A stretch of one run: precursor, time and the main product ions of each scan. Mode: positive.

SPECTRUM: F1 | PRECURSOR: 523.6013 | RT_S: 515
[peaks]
53.0248 | 316; 57.0701 | 901; 71.0855 | 603; 175.8493 | 398; 270.3140 | 791; 298.3468 | 508; 303.2210 | 418; 438.2828 | 443
455.4064 | 409; 523.6009 | 10000

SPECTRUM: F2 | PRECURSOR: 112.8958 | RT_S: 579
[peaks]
69.0447 | 5400; 70.0651 | 1733; 95.0240 | 809; 96.0808 | 4631; 112.8958 | 10000

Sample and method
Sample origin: Mus musculus
Acquired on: Q Exactive
Run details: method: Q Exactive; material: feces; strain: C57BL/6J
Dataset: Hyperglycemic Gut Antibiotic Resilience
